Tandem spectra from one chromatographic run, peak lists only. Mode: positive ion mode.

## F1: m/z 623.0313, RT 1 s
idx|Mass|norm. int.
1|623.0319|10000
2|540.0039|8504
3|477.9855|3192
4|558.0154|2592
5|475.9901|2069
6|393.9632|1864
7|455.9828|1592
8|413.9700|1297
9|415.9649|1190
10|331.9441|955
11|541.0062|716
12|351.9509|587
13|289.9294|528
14|457.9787|507
15|478.9844|380
16|559.0187|364
17|353.9449|360
18|395.9601|355

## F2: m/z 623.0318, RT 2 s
idx|Mass|norm. int.
1|623.0318|10000
2|540.0042|8451
3|477.9857|3222
4|558.0161|2919
5|393.9633|2074
6|475.9895|2010
7|455.9825|1631
8|415.9662|1317
9|331.9427|1108
10|413.9702|1107
11|541.0072|968
12|351.9514|810
13|289.9299|629
14|457.9792|469
15|269.9224|434
16|478.9846|433
17|291.9246|396
18|373.9565|389

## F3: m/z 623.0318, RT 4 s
idx|Mass|norm. int.
1|623.0317|10000
2|540.0035|8310
3|477.9853|3149
4|558.0150|2942
5|393.9633|1718
6|475.9890|1634
7|455.9819|1616
8|415.9654|1150
9|413.9697|1097
10|541.0077|991
11|331.9433|847
12|351.9505|690
13|289.9301|583
14|457.9782|436
15|269.9234|424
16|353.9436|377
17|478.9825|361

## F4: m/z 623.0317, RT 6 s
idx|Mass|norm. int.
1|623.0320|10000
2|540.0036|8778
3|477.9851|3331
4|558.0149|2795
5|475.9901|1959
6|393.9632|1902
7|455.9827|1737
8|413.9692|1202
9|415.9656|1125
10|541.0062|1003
11|331.9432|988
12|351.9502|680
13|289.9306|554
14|457.9778|510
15|353.9460|398
16|269.9222|374
17|373.9566|362
18|290.9131|360

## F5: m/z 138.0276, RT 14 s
idx|Mass|norm. int.
1|138.0276|10000
2|94.0316|4978
3|92.0154|3613
4|110.0287|1501
5|93.0229|1387
6|77.9975|1125
7|79.0055|696
8|96.0107|631
9|64.9993|382
10|95.0349|372
11|136.0114|369
12|125.0171|231

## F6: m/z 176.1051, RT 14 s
idx|Mass|norm. int.
1|88.9888|10000
2|174.0891|8101
3|176.1055|7617
4|84.9934|5518
5|117.0245|4915
6|128.0787|3271
7|116.0777|2220
8|114.0615|1360
9|89.0250|1039
10|121.0591|847
11|60.9886|765
12|118.0299|710
13|107.0038|674
14|133.0253|573
15|71.0121|489
16|84.0453|455

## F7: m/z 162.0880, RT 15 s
idx|Mass|norm. int.
1|162.0880|10000
2|102.0587|3293
3|116.0766|3008
4|160.0724|1542
5|103.0064|1381
6|84.9935|1074
7|114.0596|906
8|58.0267|450
9|98.0643|422
10|117.0799|399
11|103.0648|202
12|116.0160|176
13|128.0768|169
14|96.0474|164
15|115.0638|157
16|85.9955|154
17|83.0358|141
18|71.0189|140

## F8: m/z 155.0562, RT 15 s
idx|Mass|norm. int.
1|109.0447|10000
2|110.0523|6318
3|155.0563|4653
4|95.0269|2133
5|137.0437|1069
6|111.0581|842

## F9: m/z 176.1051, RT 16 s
idx|Mass|norm. int.
1|88.9891|10000
2|176.1055|6885
3|174.0899|6030
4|117.0246|5259
5|84.9935|3401
6|128.0786|3027
7|116.0778|2307
8|114.0619|1675
9|89.0266|962
10|84.0457|650
11|102.0233|582
12|161.0232|530
13|133.0259|498
14|128.0384|414

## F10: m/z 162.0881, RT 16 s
idx|Mass|norm. int.
1|162.0885|10000
2|116.0772|4170
3|102.0598|2493
4|103.0060|1896
5|160.0719|1501
6|84.9936|1437
7|114.0599|1017
8|119.9600|300
9|130.0583|283
10|122.9876|252
11|82.0289|249
12|70.9746|240
13|115.0636|240
14|101.0264|221
15|117.0774|211
16|70.0248|206
17|133.0052|199
18|144.0768|199

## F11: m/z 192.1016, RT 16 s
idx|Mass|norm. int.
1|192.1020|10000
2|102.0588|5146
3|133.0215|3904
4|88.9883|2837
5|175.0415|1755
6|132.0755|1310
7|100.9915|1301
8|128.0408|1108
9|87.0107|1091
10|146.0337|1075
11|72.9916|1033
12|146.0938|999
13|105.0221|890
14|60.0416|865
15|79.0187|856
16|114.9940|722
17|176.0486|688
18|144.0752|672

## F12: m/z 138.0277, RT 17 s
idx|Mass|norm. int.
1|138.0277|10000
2|94.0316|5864
3|92.0156|3752
4|93.0230|1781
5|77.9974|1321
6|110.0296|1237
7|96.0115|881
8|79.0049|798
9|65.0003|661
10|95.0355|470
11|136.0121|362
12|80.0131|239

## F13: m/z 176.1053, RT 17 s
idx|Mass|norm. int.
1|88.9893|10000
2|174.0897|7974
3|117.0246|7231
4|176.1055|6396
5|84.9933|6265
6|161.0227|5117
7|133.0253|3840
8|128.0773|3767
9|92.8653|3018
10|116.0764|2686
11|146.0343|2156
12|118.0329|2018
13|114.0610|1880
14|89.0249|1383
15|105.0253|1375
16|84.0458|1082
17|144.0163|977
18|91.0181|952

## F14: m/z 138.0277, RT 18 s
idx|Mass|norm. int.
1|138.0278|10000
2|94.0317|5176
3|92.0158|4204
4|93.0224|1708
5|77.9973|1198
6|110.0291|1100
7|96.0119|772
8|79.0064|661
9|65.0002|574
10|136.0106|339
11|95.0354|327
12|80.0139|211

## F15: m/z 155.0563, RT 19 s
idx|Mass|norm. int.
1|109.0448|10000
2|110.0525|6133
3|155.0562|4766
4|95.0273|2219
5|137.0439|1350
6|111.0587|814

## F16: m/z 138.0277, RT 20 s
idx|Mass|norm. int.
1|138.0278|10000
2|94.0313|6108
3|92.0159|4070
4|93.0228|1902
5|77.9979|1731
6|110.0288|1493
7|96.0110|845
8|79.0049|618
9|95.0331|517
10|136.0108|469
11|125.0179|461
12|64.9997|382
13|80.0127|262

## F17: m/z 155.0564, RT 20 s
idx|Mass|norm. int.
1|109.0449|10000
2|110.0524|6792
3|155.0562|4929
4|95.0268|2102
5|137.0434|1187
6|111.0590|678
7|68.0108|590

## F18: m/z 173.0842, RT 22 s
idx|Mass|norm. int.
1|144.0544|10000
2|90.8696|1539
3|143.0461|1490
4|145.0552|975
5|121.9895|900
6|115.0250|723
7|117.0401|718
8|158.0591|683
9|92.8670|625
10|149.9900|523

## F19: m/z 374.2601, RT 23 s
idx|Mass|norm. int.
1|374.2610|10000
2|58.0263|8623
3|161.0707|912
4|59.0306|751
5|247.9159|726
6|135.0499|674
7|158.0907|649
8|159.0961|641
9|372.2420|641
10|169.0778|586
11|221.1100|577
12|119.0553|547
13|149.0738|509
14|173.0688|484
15|100.9401|458
16|311.9362|454
17|194.0985|399
18|95.0515|395

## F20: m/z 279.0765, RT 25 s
idx|Mass|norm. int.
1|124.0578|10000
2|204.0236|5620
3|108.0130|5425
4|155.9861|5225
5|186.0112|3284
6|92.0156|2346
7|213.0937|2190
8|279.0772|1203
9|122.0420|791
10|125.0603|524
11|205.0261|414

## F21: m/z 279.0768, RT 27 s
idx|Mass|norm. int.
1|124.0579|10000
2|108.0130|5845
3|155.9863|4934
4|204.0237|4873
5|186.0115|3135
6|92.0157|2732
7|213.0938|2301
8|279.0769|1526
9|122.0415|962
10|125.0602|591
11|95.0271|501
12|205.0252|464

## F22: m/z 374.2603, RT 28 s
idx|Mass|norm. int.
1|355.1782|10000
2|137.0924|4404
3|374.2605|4316
4|337.1680|4260
5|356.1796|2754
6|372.2447|2072
7|358.2260|1663
8|58.0263|1604
9|338.1731|1179
10|133.0723|1144
11|119.0566|969
12|122.0676|945
13|183.0928|928
14|169.0752|916
15|175.0518|834
16|138.1022|828
17|303.1087|805
18|136.0844|800

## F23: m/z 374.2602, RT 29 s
idx|Mass|norm. int.
1|374.2598|10000
2|58.0264|5054
3|355.1774|4282
4|337.1654|1815
5|137.0943|1610
6|372.2438|1082
7|356.1806|911
8|211.0921|857
9|247.9143|787
10|195.0949|635
11|122.0671|618
12|59.0284|562
13|171.0919|531
14|338.1710|517
15|143.0584|500
16|145.0737|483
17|358.2238|455
18|161.0746|419

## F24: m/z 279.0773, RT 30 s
idx|Mass|norm. int.
1|124.0575|10000
2|108.0127|5186
3|204.0223|4968
4|155.9859|4890
5|92.0152|4387
6|186.0096|3506
7|213.0937|1678
8|122.0417|1537
9|125.0596|1241
10|279.0753|1241
11|212.9327|797
12|181.0763|786
13|123.0493|774
14|188.0113|695
15|179.0641|643
16|84.9237|609
17|187.0128|603
18|105.0369|580

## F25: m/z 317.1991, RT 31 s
idx|Mass|norm. int.
1|119.0554|10000
2|143.0585|9419
3|133.0735|8740
4|161.0712|6982
5|147.0905|6738
6|145.0744|6450
7|169.0772|6045
8|105.0375|6030
9|157.0767|6021
10|131.0570|5649
11|171.0937|5552
12|175.0894|5156
13|159.0557|4810
14|107.0546|4761
15|197.1125|4727
16|121.0707|4482
17|91.0210|4448
18|173.0721|4314

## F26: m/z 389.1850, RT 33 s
idx|Mass|norm. int.
1|389.1848|10000
2|387.1724|6685
3|359.1794|2908
4|341.1705|2751
5|355.1756|2256
6|371.1773|2004
7|329.1227|1832
8|369.1608|1682
9|357.1526|1565
10|337.1629|1171
11|373.1857|1155
12|360.1770|1132
13|119.0539|1030
14|135.0550|959
15|297.9723|912
16|205.0594|873
17|339.1516|873
18|169.0810|802

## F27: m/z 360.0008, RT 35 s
idx|Mass|norm. int.
1|344.2512|10000
2|357.1552|7350
3|205.1171|7022
4|163.0895|6698
5|185.1107|6051
6|161.0713|5956
7|358.1680|5533
8|145.0742|5343
9|183.0997|5343
10|358.2238|4824
11|189.1058|4726
12|211.1268|4629
13|173.0739|4434
14|345.2558|4434
15|159.0553|4208
16|173.1100|4208
17|109.0337|3689
18|133.0738|3625

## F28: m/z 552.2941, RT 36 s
idx|Mass|norm. int.
1|236.0743|10000
2|208.0773|2517
3|237.0779|1378
4|552.2931|574

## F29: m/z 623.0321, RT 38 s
idx|Mass|norm. int.
1|623.0317|10000
2|540.0042|9308
3|477.9848|3410
4|558.0154|3248
5|475.9896|2221
6|393.9633|2104
7|455.9825|1865
8|415.9659|1409
9|413.9703|1311
10|331.9436|1147
11|541.0074|1059
12|351.9500|939
13|289.9294|687
14|457.9779|562
15|353.9471|417
16|373.9562|415
17|287.9338|399
18|269.9210|374

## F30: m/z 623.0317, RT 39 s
idx|Mass|norm. int.
1|623.0314|10000
2|540.0040|8788
3|477.9851|3486
4|558.0145|3095
5|393.9626|2164
6|475.9887|2080
7|455.9825|1689
8|413.9696|1388
9|415.9658|1194
10|541.0058|1149
11|331.9431|1138
12|351.9516|734
13|289.9299|670
14|457.9785|553
15|395.9590|420
16|478.9835|395
17|269.9211|391
18|353.9460|379

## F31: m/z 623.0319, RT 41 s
idx|Mass|norm. int.
1|623.0312|10000
2|540.0034|8141
3|477.9852|3247
4|558.0147|2652
5|475.9892|1798
6|393.9635|1795
7|455.9827|1629
8|413.9711|1159
9|415.9641|1079
10|331.9431|1008
11|541.0051|892
12|351.9489|599
13|289.9296|513
14|457.9793|497
15|373.9554|406
16|269.9220|382

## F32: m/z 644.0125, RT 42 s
idx|Mass|norm. int.
1|325.2028|10000
2|644.0095|6802
3|327.2173|5698
4|326.2059|2471
5|602.0231|2395
6|339.1814|1561
7|341.1970|1416
8|622.0361|1346
9|329.1232|997
10|328.2211|869
11|340.1832|740
12|641.0040|652
13|329.2267|647
14|280.2505|606
15|345.1794|600
16|603.0339|548
17|327.1649|519
18|331.1394|519

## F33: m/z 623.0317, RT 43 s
idx|Mass|norm. int.
1|623.0313|10000
2|540.0035|7757
3|477.9851|2907
4|558.0145|2639
5|393.9624|1594
6|475.9892|1582
7|455.9821|1515
8|413.9706|1104
9|415.9652|1048
10|541.0067|849
11|331.9431|827
12|351.9498|591
13|457.9785|500
14|289.9286|414

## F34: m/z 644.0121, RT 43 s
idx|Mass|norm. int.
1|325.2033|10000
2|327.2187|5835
3|326.2056|4390
4|341.1974|4021
5|602.0234|3684
6|339.1834|3276
7|644.0143|2625
8|328.2255|1213
9|341.1659|1067
10|517.9949|944
11|295.0901|814
12|417.1787|790
13|345.1513|752
14|355.1795|745
15|188.8991|737
16|329.1227|676
17|582.0225|591
18|202.8733|545

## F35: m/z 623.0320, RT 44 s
idx|Mass|norm. int.
1|623.0318|10000
2|540.0040|9049
3|477.9856|3427
4|558.0148|2876
5|475.9893|2051
6|393.9630|2018
7|455.9822|1647
8|415.9658|1220
9|413.9697|1100
10|541.0067|1056
11|331.9431|1014
12|351.9500|809
13|289.9305|690
14|457.9785|531
15|373.9560|435
16|290.9142|398
17|353.9449|383
18|329.9475|379

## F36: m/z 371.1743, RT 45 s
idx|Mass|norm. int.
1|371.1739|10000
2|353.1610|4868
3|355.1792|3481
4|337.1675|1647
5|354.1647|1120
6|369.1979|819
7|157.0742|806
8|356.1811|627
9|341.1646|610
10|159.0937|584
11|313.9304|553
12|297.9762|545
13|149.0700|466
14|250.9194|462
15|327.9856|457
16|311.9377|453
17|147.9234|432
18|293.9237|427

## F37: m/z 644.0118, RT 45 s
idx|Mass|norm. int.
1|325.2017|10000
2|327.2198|5112
3|644.0128|3982
4|602.0259|2903
5|326.2065|2394
6|339.1799|2073
7|341.1978|1733
8|328.2228|1495
9|342.1998|1200
10|622.0324|1137
11|329.1249|785
12|280.2545|716
13|341.1652|697
14|357.1408|641
15|642.3553|641
16|373.1938|603
17|540.0023|591
18|189.0844|547

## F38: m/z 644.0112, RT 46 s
idx|Mass|norm. int.
1|325.2020|10000
2|327.2167|6572
3|644.0118|3271
4|326.2063|3086
5|339.1849|2959
6|602.0226|2465
7|341.1985|2390
8|328.2224|1526
9|340.1913|1104
10|342.1993|768
11|455.9855|569
12|371.1752|563
13|538.0126|535
14|357.1985|529
15|343.2114|512
16|374.1960|484
17|582.0295|478
18|603.0309|472

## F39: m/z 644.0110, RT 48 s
idx|Mass|norm. int.
1|325.2006|10000
2|327.2190|4697
3|644.0143|3982
4|341.1985|3320
5|602.0224|2117
6|326.2113|1581
7|328.2250|1377
8|339.1829|1132
9|339.1449|576
10|622.0244|515
11|343.1336|484
12|582.0095|474
13|345.2281|418
14|343.1726|408

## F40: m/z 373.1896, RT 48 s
idx|Mass|norm. int.
1|373.1901|10000
2|371.1714|2925
3|355.1792|2778
4|297.9785|1098
5|353.1635|807
6|247.9156|661
7|357.1832|657
8|288.9756|567
9|355.9384|563
10|124.0828|547
11|339.1820|464
12|327.9500|433
13|313.9355|429
14|356.1932|409
15|229.9091|401
16|136.9614|386
17|307.9483|378
18|337.1623|362

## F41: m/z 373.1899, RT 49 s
idx|Mass|norm. int.
1|373.1890|10000
2|355.1772|3967
3|371.1732|2330
4|337.1681|1384
5|247.9153|1339
6|195.0928|649
7|271.9139|618
8|269.9247|600
9|164.9769|577
10|355.9424|564
11|331.9396|509
12|229.9030|478
13|189.0699|460
14|120.9498|419
15|308.9846|419
16|133.0726|397
17|239.1283|397
18|145.0728|392

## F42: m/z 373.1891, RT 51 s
idx|Mass|norm. int.
1|373.1898|10000
2|371.1717|5449
3|355.1763|4871
4|353.1605|2585
5|337.1658|879
6|247.9145|844
7|354.1700|792
8|145.0771|714
9|177.0658|714
10|245.9193|658
11|355.9539|645
12|163.0478|619
13|131.0611|602
14|297.9760|554
15|331.9398|550
16|341.1546|519
17|353.9436|489
18|311.1856|450

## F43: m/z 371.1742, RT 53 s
idx|Mass|norm. int.
1|371.1733|10000
2|355.1772|7158
3|353.1654|4900
4|313.1303|3735
5|369.1920|1508
6|337.1686|1433
7|339.1771|1433
8|355.9496|1292
9|369.1553|1084
10|229.9033|972
11|357.1864|943
12|327.1792|906
13|161.0686|898
14|354.1646|898
15|175.0869|854
16|354.9494|824
17|356.1877|817
18|173.0704|772

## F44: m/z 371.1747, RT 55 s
idx|Mass|norm. int.
1|371.1746|10000
2|355.1794|8110
3|339.1821|3809
4|313.1272|3784
5|337.1676|3203
6|357.1925|2834
7|353.1631|2023
8|93.0369|1654
9|369.1953|1556
10|356.1829|1475
11|354.1705|1425
12|212.8958|1417
13|145.0728|1393
14|107.0545|1302
15|369.1603|1204
16|120.9483|1179
17|355.9424|1130
18|197.1109|1122

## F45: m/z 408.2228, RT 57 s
idx|Mass|norm. int.
1|390.2116|10000
2|392.2106|3250
3|391.2144|2822
4|354.2335|1243
5|408.2216|619
6|393.2114|554
7|405.2205|410

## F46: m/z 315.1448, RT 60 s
idx|Mass|norm. int.
1|315.1447|10000
2|119.0559|1429
3|145.0750|1360
4|133.0727|1174
5|183.0945|1104
6|157.0766|1071
7|105.0384|997
8|161.0707|891
9|131.0571|883
10|147.0904|873
11|135.0521|862
12|93.0360|856
13|173.1100|788
14|143.0595|778
15|155.0603|776
16|177.0698|735
17|107.0533|713
18|149.0693|710

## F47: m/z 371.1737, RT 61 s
idx|Mass|norm. int.
1|371.1744|10000
2|353.1625|2900
3|355.1724|2856
4|247.9150|2186
5|297.9753|1376
6|353.9461|1113
7|133.0735|1100
8|229.9063|907
9|357.1993|900
10|369.1614|900
11|369.1990|823
12|270.9603|798
13|107.0549|771
14|332.9290|753
15|313.9305|733
16|339.1441|727
17|355.9448|662
18|341.1550|656

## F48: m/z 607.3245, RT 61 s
idx|Mass|norm. int.
1|315.1451|10000
2|316.1499|1250
3|317.1524|710
4|341.1627|459
5|355.1747|454
6|509.5981|443
7|107.0590|401

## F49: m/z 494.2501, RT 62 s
idx|Mass|norm. int.
1|449.1890|10000
2|450.1944|4946
3|494.2481|4341
4|431.1794|3481
5|413.1673|3357
6|385.1751|3174
7|263.0931|2382
8|249.0760|2201
9|275.0920|2183
10|403.1809|2177
11|421.1954|1781
12|253.0703|1649
13|287.0933|1620
14|255.0855|1602
15|367.1593|1528
16|371.1535|1466
17|251.0906|1399
18|315.0891|1393

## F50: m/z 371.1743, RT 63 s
idx|Mass|norm. int.
1|371.1744|10000
2|355.1801|2930
3|339.1824|1586
4|355.9467|1495
5|337.1654|1262
6|145.0741|1247
7|357.1933|1180
8|195.0907|1119
9|120.9476|1006
10|307.9813|992
11|339.1475|909
12|157.0794|826
13|270.9089|804
14|353.1538|789
15|271.9172|767
16|331.9411|759
17|369.1543|721
18|138.9612|706

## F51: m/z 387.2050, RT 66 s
idx|Mass|norm. int.
1|355.1791|10000
2|387.2066|7314
3|359.1791|1917
4|341.1655|1334
5|356.1805|1299
6|337.1621|1180
7|371.1783|1141
8|385.1866|958
9|357.1800|608
10|219.0811|497
11|385.2214|476
12|223.0434|415

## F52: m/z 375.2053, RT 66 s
idx|Mass|norm. int.
1|373.1893|10000
2|375.2078|5630
3|355.1781|5098
4|337.1670|2192
5|339.1835|1300
6|109.0705|1061
7|161.0316|939
8|356.1822|908
9|145.0747|884
10|251.1608|877
11|203.0809|777
12|189.0818|769
13|155.0595|746
14|183.0961|723
15|129.0458|715
16|130.9749|707
17|168.0714|707
18|209.1119|707

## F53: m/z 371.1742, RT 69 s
idx|Mass|norm. int.
1|371.1727|10000
2|355.1762|2284
3|337.1660|1495
4|353.1613|1042
5|327.1488|508
6|369.1562|424
7|359.2341|252
8|105.0372|237
9|358.9442|235
10|354.1761|226
11|269.9171|210
12|331.9462|210
13|313.9317|208
14|131.0556|207
15|297.9739|197
16|338.1779|191
17|227.1302|188
18|369.1954|180

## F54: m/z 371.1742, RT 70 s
idx|Mass|norm. int.
1|371.1727|10000
2|355.1788|4568
3|337.1688|1736
4|369.1882|1033
5|369.1616|909
6|353.1613|893
7|100.9382|726
8|247.9152|684
9|353.9523|684
10|356.1880|509
11|161.0710|486
12|186.9413|466
13|313.9358|446
14|133.0709|439
15|271.9164|431
16|245.9235|427
17|288.9671|427
18|163.0879|419

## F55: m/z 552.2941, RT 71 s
idx|Mass|norm. int.
1|552.2923|10000
2|236.0743|5703
3|237.0794|957
4|208.0751|830
5|534.2846|334
6|176.0463|306

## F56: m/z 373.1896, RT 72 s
idx|Mass|norm. int.
1|373.1898|10000
2|339.1819|2117
3|355.1774|1970
4|357.1941|1180
5|371.1753|946
6|329.1582|382
7|337.1626|313
8|356.1821|275
9|355.9463|193
10|247.9172|175
11|301.1339|163
12|185.1118|161
13|353.1705|159
14|331.9422|151
15|125.9645|143
16|211.0911|140
17|358.2016|138
18|340.1907|133

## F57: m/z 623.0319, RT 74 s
idx|Mass|norm. int.
1|623.0317|10000
2|540.0035|8379
3|477.9848|3286
4|558.0150|2861
5|393.9630|1946
6|475.9887|1776
7|455.9827|1528
8|415.9651|1198
9|413.9705|1092
10|331.9437|949
11|541.0063|928
12|351.9507|660
13|289.9294|591
14|457.9789|560
15|269.9221|447
16|478.9837|407
17|290.9149|391
18|287.9340|374

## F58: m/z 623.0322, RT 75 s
idx|Mass|norm. int.
1|623.0316|10000
2|540.0034|8121
3|477.9857|3032
4|558.0149|2692
5|393.9627|1745
6|475.9898|1713
7|455.9821|1518
8|415.9658|1187
9|413.9699|1128
10|541.0063|881
11|331.9430|826
12|351.9500|710
13|289.9301|520
14|457.9784|489
15|353.9447|418
16|333.9379|404
17|269.9214|380
18|287.9329|358

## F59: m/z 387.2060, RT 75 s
idx|Mass|norm. int.
1|387.2053|10000
2|355.1794|7432
3|369.1934|4241
4|337.1684|2334
5|356.1774|1417
6|359.1781|1417
7|341.1691|1187
8|370.1997|998
9|357.1584|438
10|385.1900|371
11|343.1816|357

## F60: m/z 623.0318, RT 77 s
idx|Mass|norm. int.
1|623.0317|10000
2|540.0036|9158
3|477.9840|3580
4|558.0150|2905
5|393.9627|2285
6|475.9896|1995
7|455.9824|1739
8|415.9656|1382
9|413.9707|1365
10|331.9429|1122
11|541.0060|1095
12|351.9501|734
13|289.9299|705
14|457.9785|649
15|290.9152|479
16|373.9559|410
17|291.9256|409
18|478.9873|408

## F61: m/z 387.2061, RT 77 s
idx|Mass|norm. int.
1|387.2049|10000
2|355.1779|9873
3|337.1660|3123
4|356.1783|2474
5|369.1971|1458
6|341.1706|1014
7|359.1772|998
8|357.1849|424
9|385.1483|414

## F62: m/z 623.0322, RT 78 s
idx|Mass|norm. int.
1|623.0313|10000
2|540.0032|8997
3|477.9853|3512
4|558.0142|2906
5|475.9891|2080
6|393.9629|1877
7|455.9823|1755
8|415.9658|1229
9|331.9427|1141
10|413.9697|1114
11|541.0063|973
12|351.9500|816
13|457.9788|668
14|289.9297|632
15|290.9151|500
16|269.9211|408
17|373.9553|404
18|395.9600|389

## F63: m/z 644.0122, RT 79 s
idx|Mass|norm. int.
1|325.2027|10000
2|341.1621|8960
3|327.2184|5996
4|342.1658|3289
5|644.0147|2786
6|602.0150|2336
7|326.2050|2067
8|339.1830|1754
9|328.2199|1015
10|342.2029|909
11|329.2249|761
12|603.0245|656
13|622.0298|645
14|602.0652|571
15|325.1519|544
16|343.1621|518
17|340.1863|508
18|637.9699|470

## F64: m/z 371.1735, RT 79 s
idx|Mass|norm. int.
1|371.1763|10000
2|355.1766|3374
3|297.9792|3118
4|369.1519|2399
5|353.9461|2141
6|353.1612|2052
7|241.1015|1782
8|355.9433|1547
9|195.0978|1503
10|369.1949|1436
11|247.9158|1412
12|205.0632|1379
13|271.9205|1289
14|159.0578|1222
15|155.0605|1188
16|313.1263|1177
17|105.0368|1144
18|159.0902|1132

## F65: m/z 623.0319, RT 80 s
idx|Mass|norm. int.
1|623.0313|10000
2|540.0038|8429
3|477.9847|3508
4|558.0161|2637
5|475.9888|1904
6|393.9629|1889
7|455.9827|1558
8|413.9699|1132
9|415.9661|1043
10|331.9427|1018
11|541.0063|878
12|351.9506|766
13|289.9308|693
14|457.9791|572
15|269.9227|416
16|290.9138|396
17|559.0203|370
18|373.9562|370

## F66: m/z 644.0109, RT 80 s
idx|Mass|norm. int.
1|341.1626|10000
2|325.2025|8320
3|327.2166|4375
4|644.0119|2808
5|342.1631|2290
6|326.2078|2166
7|602.0197|1561
8|328.2195|1437
9|339.1765|1003
10|387.1744|536
11|637.9805|510
12|340.1907|468

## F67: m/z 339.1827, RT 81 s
idx|Mass|norm. int.
1|339.1831|10000
2|323.1516|4456
3|171.0903|2898
4|135.0538|2710
5|84.0471|2493
6|140.0402|2430
7|298.8359|2399
8|160.9000|2274
9|198.1262|2118

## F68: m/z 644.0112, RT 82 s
idx|Mass|norm. int.
1|325.2022|10000
2|327.2166|5239
3|341.1606|4749
4|644.0090|3318
5|326.2065|3081
6|602.0215|2598
7|341.2005|1930
8|328.2171|1138
9|342.1700|1111
10|603.0274|1107
11|339.1807|840
12|343.1805|599
13|622.0226|586
14|340.1892|526
15|637.9493|526
16|562.0235|496
17|342.2048|405

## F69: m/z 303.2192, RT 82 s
idx|Mass|norm. int.
1|159.0927|10000
2|133.0744|8735
3|227.1608|8062
4|175.0885|6650
5|93.0358|6523
6|131.0563|6411
7|171.0932|6050
8|145.0743|5938
9|121.0717|5825
10|107.0541|5654
11|105.0378|5293
12|147.0898|4917
13|143.0583|4910
14|163.0872|4771
15|123.0881|3997
16|135.0899|3767
17|267.1953|3752
18|161.1078|3696

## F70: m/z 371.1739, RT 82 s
idx|Mass|norm. int.
1|371.1749|10000
2|355.1761|3984
3|369.1582|2878
4|331.9506|1345
5|105.0359|1305
6|297.1363|1295
7|352.9508|1274
8|311.9339|1176
9|337.1664|1086
10|109.0335|1056
11|353.1656|1056
12|271.9087|1006
13|297.9775|976
14|143.0548|966

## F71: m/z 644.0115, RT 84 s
idx|Mass|norm. int.
1|325.2010|10000
2|327.2173|5630
3|644.0092|3337
4|326.2079|2708
5|602.0198|2314
6|341.1956|1924
7|339.1809|1804
8|341.1651|1500
9|328.2234|1323
10|342.2025|851
11|343.1435|497
12|603.0220|485
13|622.0369|468

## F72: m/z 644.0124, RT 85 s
idx|Mass|norm. int.
1|325.2014|10000
2|327.2188|4534
3|326.2054|3857
4|341.2005|3035
5|602.0206|2395
6|644.0085|2284
7|328.2215|1871
8|341.1588|1725
9|339.1856|1368
10|340.1881|880
11|342.1673|782
12|342.2079|746
13|359.1776|551
14|582.0225|524
15|343.2142|507
16|603.0252|475
17|329.1567|440
18|329.2230|413

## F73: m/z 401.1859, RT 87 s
idx|Mass|norm. int.
1|383.1748|10000
2|401.1864|5850
3|399.2067|2986
4|115.9293|2124
5|384.1752|2074
6|133.9416|1034
7|339.1810|995
8|373.1898|836
9|355.1753|598
10|357.1350|428
11|385.1871|425
12|113.9331|414

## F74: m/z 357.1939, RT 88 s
idx|Mass|norm. int.
1|357.1939|10000
2|355.1780|3401
3|337.1660|1569
4|339.1818|1288
5|340.1819|886
6|355.2186|798
7|131.0596|633
8|105.0390|605
9|182.0853|528
10|95.0533|501
11|220.9210|429
12|247.0294|413
13|165.8329|402
14|200.1074|385
15|143.0591|380
16|219.0801|374
17|325.1838|374
18|183.0939|369

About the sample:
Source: Sarcophyton glaucum
MS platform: maXis
Run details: material: soft coral crude extract; extract: dichloromethane-methanol (1:1); setting: Wonder Channel; latitude and longitude as deposited: 7.18 N, 134.36 E; strain: S. glaucum clade F; method: C18 reverse phase, ESI positive, maXis
Title: Sarcophyton coral samples from Palau
